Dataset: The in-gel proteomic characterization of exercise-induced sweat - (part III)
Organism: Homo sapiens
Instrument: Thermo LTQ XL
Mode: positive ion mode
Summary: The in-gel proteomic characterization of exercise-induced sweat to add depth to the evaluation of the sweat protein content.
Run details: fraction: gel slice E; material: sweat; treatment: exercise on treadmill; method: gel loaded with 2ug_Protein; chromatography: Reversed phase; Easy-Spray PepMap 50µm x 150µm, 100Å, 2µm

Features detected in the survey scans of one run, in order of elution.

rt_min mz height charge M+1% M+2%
60.06 733.549 4.3e3 - - -
60.06 639.627 3.4e3 1 55 -
60.06 665.444 1.2e3 - - -
60.06 616.461 1.2e3 - - -
60.06 1112.287 1.2e3 - - -
60.06 730.530 1.1e3 - - -
60.20 712.250 2.8e4 1 45 -
60.20 804.276 2.1e4 1 53 -
60.20 381.279 1.8e4 1 19 -
60.20 1072.306 6.0e3 1 94 90
60.20 674.504 5.6e3 1 36 -
60.20 734.232 4.6e3 - - -
60.20 664.460 3.1e3 - - -
60.20 371.162 3.1e3 - - -
60.20 663.451 2.9e3 - - -
60.20 441.297 2.9e3 - - -
60.20 753.476 2.8e3 - - -
60.20 695.433 2.7e3 1 45 -
60.20 395.258 2.5e3 - - -
60.20 419.315 2.4e3 - - -
60.20 398.241 2.4e3 - - -
60.20 531.143 2.1e3 - - -
60.20 411.122 1.9e3 - - -
60.20 1130.315 1.9e3 - - -
60.20 503.318 1.7e3 - - -
60.20 447.292 1.6e3 - - -
60.20 637.391 1.1e3 - - -
60.20 562.363 9.0e2 - - -
60.34 891.974 3.9e4 2 104 -
60.34 582.581 1.4e4 1 35 -
60.34 1087.578 1.1e4 1 64 -
60.34 705.874 5.3e3 - - -
60.34 620.436 3.1e3 - - -
60.34 617.282 2.3e3 - - -
60.34 576.409 1.9e3 - - -
60.48 801.741 1.0e5 3 141 -
60.48 1202.108 6.2e4 2 142 -
60.48 1196.606 4.1e4 1 49 16
60.48 809.067 2.9e4 - - -
60.48 809.735 2.2e4 - - -
60.48 580.272 1.6e4 - - -
60.48 748.361 1.6e4 1 36 -
60.48 1213.599 1.5e4 1 36 -
60.48 1309.689 1.4e4 1 58 -
60.48 939.468 1.2e4 - - -
60.48 1380.726 1.2e4 1 72 -
60.48 547.766 1.1e4 2 58 -
60.48 859.390 1.1e4 2 139 -
60.48 895.429 1.1e4 1 47 -
60.48 1139.582 9.8e3 - - -
60.48 604.308 8.9e3 2 75 -
60.48 512.247 8.1e3 - - -
60.48 1052.554 7.4e3 - - -
60.48 1094.526 6.5e3 - - -
60.48 373.097 3.7e3 - - -
60.48 372.100 3.7e3 - - -
60.48 1298.346 1.8e3 - - -
60.63 1161.571 5.5e3 3 138 -
60.63 766.896 2.0e3 - - -
60.77 1300.091 8.3e3 - - -
60.77 800.719 3.1e3 - - -
60.90 1112.980 9.4e4 - - -
60.90 1112.780 8.9e4 1 24 -
60.90 1113.181 7.9e4 - - -
60.90 927.485 6.7e4 3 87 -
60.90 1113.380 6.4e4 - - -
60.90 1116.379 4.5e4 - - -
60.90 1112.581 4.4e4 1 86 -
60.90 1116.178 4.0e4 - - -
60.90 1116.581 3.9e4 - - -
60.90 1115.979 3.8e4 1 35 -
60.90 930.316 3.4e4 - - -
60.90 927.318 3.2e4 3 222 -
60.90 930.151 3.0e4 3 108 -
60.90 1390.724 2.7e4 - - -
60.90 1115.779 2.6e4 1 77 -
60.90 1391.221 2.1e4 - - -
60.90 1391.474 1.6e4 - - -
60.90 1394.972 1.6e4 - - -
60.90 1390.472 1.1e4 - - -
60.90 1394.724 1.1e4 - - -
60.90 657.234 1.0e4 - - -
60.90 929.983 9.0e3 1 81 -
60.90 366.139 5.7e3 - - -
60.90 1109.780 5.5e3 - - -
60.90 1292.087 4.6e3 - - -
60.90 1110.177 4.5e3 - - -
60.90 1109.977 4.5e3 - - -
60.90 1200.577 4.0e3 - - -
60.90 796.399 3.4e3 - - -
61.04 704.871 1.1e4 2 71 -
61.04 573.262 6.4e3 3 76 -
61.17 871.430 1.3e4 2 63 -
61.17 871.180 6.3e3 2 157 -
61.17 1151.298 3.1e3 - - -
61.31 393.297 5.6e3 - - -
61.58 1411.928 4.7e3 - - -
61.72 1695.712 8.4e3 - - -
61.81 1541.380 6.6e3 - - -
61.81 1538.737 6.2e3 - - -
61.81 1694.308 6.1e3 - - -
61.81 1694.511 5.4e3 - - -
61.81 1694.910 4.3e3 - - -
61.88 1537.469 2.9e3 - - -
61.92 1696.904 3.6e3 - - -
61.92 1543.094 3.0e3 - - -
61.92 1304.391 2.6e3 - - -
61.95 1537.557 6.6e3 - - -
61.95 1302.779 3.5e3 - - -
61.95 1690.408 3.3e3 1 159 -
61.95 367.992 2.3e3 - - -
62.20 685.203 6.6e2 - - -
62.25 433.888 4.4e2 - - -
62.44 374.097 1.1e3 - - -
62.44 374.904 1.0e3 - - -
62.44 431.892 6.3e2 - - -
62.59 476.381 6.3e2 - - -
62.70 476.003 7.8e2 - - -
62.84 351.895 7.4e2 - - -
62.84 964.252 6.8e2 - - -
62.95 799.184 7.1e2 - - -
62.95 412.791 6.3e2 - - -
62.95 759.222 5.6e2 - - -
63.00 433.081 8.3e2 - - -
63.00 818.213 6.2e2 - - -
63.00 536.163 4.6e2 - - -
63.00 966.253 4.4e2 - - -
63.06 727.162 7.7e2 - - -
63.06 378.782 4.8e2 - - -
63.11 611.184 6.1e2 - - -
63.11 374.832 6.0e2 - - -
63.29 365.823 5.0e2 - - -
63.38 350.788 1.1e3 - - -
63.43 381.409 6.9e2 - - -
63.47 361.814 4.4e2 - - -
63.50 966.250 5.1e2 - - -
63.50 686.200 4.9e2 - - -
63.53 565.071 1.0e3 - - -
63.53 384.916 6.7e2 - - -
63.53 351.895 6.0e2 - - -
63.53 669.173 5.3e2 - - -
